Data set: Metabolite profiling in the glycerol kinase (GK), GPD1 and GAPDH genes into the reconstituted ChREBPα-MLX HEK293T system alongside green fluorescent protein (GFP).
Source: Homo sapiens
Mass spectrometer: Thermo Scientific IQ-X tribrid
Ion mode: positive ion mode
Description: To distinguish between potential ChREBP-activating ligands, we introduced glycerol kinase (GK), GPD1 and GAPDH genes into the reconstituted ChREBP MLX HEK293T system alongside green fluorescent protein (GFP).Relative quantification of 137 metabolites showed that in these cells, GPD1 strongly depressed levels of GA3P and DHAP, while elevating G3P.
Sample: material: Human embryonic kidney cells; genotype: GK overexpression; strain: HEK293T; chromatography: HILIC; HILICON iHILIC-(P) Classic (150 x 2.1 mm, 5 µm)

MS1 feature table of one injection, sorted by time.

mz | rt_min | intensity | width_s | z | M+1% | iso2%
76.039 | 6.86 | 4.3e5 | 6 | - | - | -
342.167 | 6.86 | 3.7e5 | 8 | 1 | 17 | -
218.114 | 6.86 | 3.6e5 | 18 | - | - | -
162.076 | 6.86 | 3.5e5 | 20 | 1 | 9 | -
88.112 | 6.86 | 3.4e5 | 21 | - | - | -
100.039 | 6.86 | 3.1e5 | 6 | - | - | -
286.140 | 6.86 | 3.0e5 | 8 | - | - | -
233.059 | 6.86 | 3.0e5 | 6 | - | - | -
245.114 | 6.86 | 2.9e5 | 9 | - | - | -
168.066 | 6.86 | 2.5e5 | 14 | - | - | -
321.949 | 6.86 | 2.4e5 | 8 | - | - | -
194.118 | 6.86 | 2.0e5 | 17 | - | - | -
99.055 | 6.86 | 2.0e5 | 14 | - | - | -
246.109 | 6.86 | 2.0e5 | 6 | - | - | -
216.087 | 6.86 | 2.0e5 | 11 | - | - | -
234.078 | 6.86 | 1.8e5 | 9 | - | - | -
279.048 | 6.86 | 1.7e5 | 6 | - | - | -
118.063 | 6.86 | 1.5e5 | 6 | - | - | -
163.054 | 6.86 | 1.4e5 | 15 | - | - | -
328.151 | 6.86 | 1.4e5 | 15 | - | - | -
352.093 | 6.86 | 1.3e5 | 26 | - | - | -
88.076 | 6.86 | 1.2e5 | 25 | - | - | -
304.151 | 6.86 | 1.1e5 | 6 | - | - | -
92.037 | 6.86 | 1.1e5 | 30 | - | - | -
212.165 | 6.86 | 1.1e5 | 12 | - | - | -
247.104 | 6.86 | 9.8e4 | 6 | - | - | -
399.188 | 6.86 | 9.6e4 | 8 | - | - | -
254.043 | 6.86 | 9.2e4 | 6 | - | - | -
249.158 | 6.86 | 8.6e4 | 8 | - | - | -
155.082 | 6.86 | 8.2e4 | 9 | - | - | -
246.134 | 6.86 | 8.2e4 | 6 | - | - | -
435.192 | 6.86 | 8.2e4 | 5 | - | - | -
299.135 | 6.86 | 8.0e4 | 6 | - | - | -
362.976 | 6.86 | 7.6e4 | 6 | - | - | -
190.085 | 6.86 | 7.6e4 | 6 | - | - | -
371.316 | 6.86 | 7.4e4 | 33 | - | - | -
345.225 | 6.86 | 7.3e4 | 6 | - | - | -
226.181 | 6.86 | 7.2e4 | 11 | - | - | -
252.049 | 6.86 | 5.8e4 | 8 | - | - | -
210.089 | 6.86 | 5.7e4 | 9 | - | - | -
127.087 | 6.86 | 5.6e4 | 9 | - | - | -
266.070 | 6.86 | 5.4e4 | 6 | - | - | -
120.102 | 6.86 | 5.3e4 | 12 | - | - | -
201.087 | 6.86 | 5.3e4 | 11 | - | - | -
248.059 | 6.86 | 5.3e4 | 8 | - | - | -
82.053 | 6.86 | 4.9e4 | 20 | - | - | -
145.050 | 6.86 | 4.5e4 | 14 | - | - | -
497.309 | 6.86 | 4.3e4 | 8 | - | - | -
260.186 | 6.86 | 4.3e4 | 20 | - | - | -
277.104 | 6.86 | 4.1e4 | 6 | - | - | -
153.066 | 6.86 | 4.0e4 | 11 | - | - | -
164.092 | 6.86 | 3.9e4 | 9 | - | - | -
72.045 | 6.86 | 3.8e4 | 7 | - | - | -
243.146 | 6.86 | 3.8e4 | 9 | - | - | -
334.082 | 6.86 | 3.7e4 | 9 | - | - | -
151.097 | 6.86 | 3.7e4 | 11 | - | - | -
213.094 | 6.86 | 3.7e4 | 21 | - | - | -
205.144 | 6.86 | 3.6e4 | 9 | - | - | -
71.060 | 6.86 | 3.6e4 | 6 | - | - | -
280.097 | 6.86 | 3.6e4 | 6 | - | - | -
134.081 | 6.89 | 5.0e5 | 9 | - | - | -
266.124 | 6.89 | 4.8e5 | 6 | - | - | -
168.077 | 6.89 | 2.4e5 | 9 | - | - | -
274.188 | 6.89 | 9.8e4 | 12 | - | - | -
574.095 | 6.89 | 8.9e4 | 7 | - | - | -
201.621 | 6.89 | 5.7e4 | 7 | - | - | -
163.978 | 6.91 | 2.4e5 | 12 | - | - | -
265.086 | 6.91 | 1.1e5 | 9 | - | - | -
285.120 | 6.91 | 1.1e5 | 6 | - | - | -
876.111 | 6.94 | 6.2e5 | 7 | 1 | 22 | 37
148.004 | 6.94 | 2.2e5 | 15 | - | - | -
518.093 | 6.94 | 1.1e5 | 6 | - | - | -
195.080 | 6.94 | 9.9e4 | 7 | - | - | -
398.034 | 6.94 | 9.2e4 | 9 | - | - | -
523.049 | 6.94 | 8.4e4 | 13 | - | - | -
773.078 | 6.94 | 7.3e4 | 12 | - | - | -
414.008 | 6.94 | 7.1e4 | 9 | - | - | -
333.087 | 6.94 | 3.5e4 | 16 | - | - | -
995.168 | 6.96 | 5.0e5 | 6 | 1 | 31 | 38
380.113 | 6.96 | 4.9e5 | 12 | 1 | 15 | -
127.021 | 6.96 | 3.6e5 | 9 | - | - | -
207.640 | 6.96 | 1.2e5 | 9 | 2 | 31 | -
539.023 | 6.96 | 9.1e4 | 10 | - | - | -
789.052 | 6.96 | 5.5e4 | 9 | - | - | -
914.067 | 6.96 | 4.0e4 | 12 | - | - | -
371.157 | 6.96 | 4.0e4 | 7 | - | - | -
370.096 | 6.99 | 1.9e5 | 7 | - | - | -
127.019 | 6.99 | 1.6e5 | 9 | - | - | -
126.032 | 6.99 | 5.4e4 | 7 | - | - | -
186.088 | 6.99 | 4.4e4 | 27 | - | - | -
307.119 | 6.99 | 3.7e4 | 7 | - | - | -
197.104 | 7.01 | 3.5e5 | 9 | 1 | 8 | -
98.060 | 7.01 | 9.2e4 | 10 | - | - | -
320.146 | 7.01 | 8.8e4 | 6 | - | - | -
119.720 | 7.01 | 6.5e4 | 9 | - | - | -
120.413 | 7.01 | 6.5e4 | 9 | - | - | -
75.057 | 7.01 | 6.3e4 | 10 | - | - | -
238.075 | 7.01 | 6.1e4 | 6 | - | - | -
180.077 | 7.01 | 4.5e4 | 9 | - | - | -
97.076 | 7.01 | 4.1e4 | 32 | - | - | -
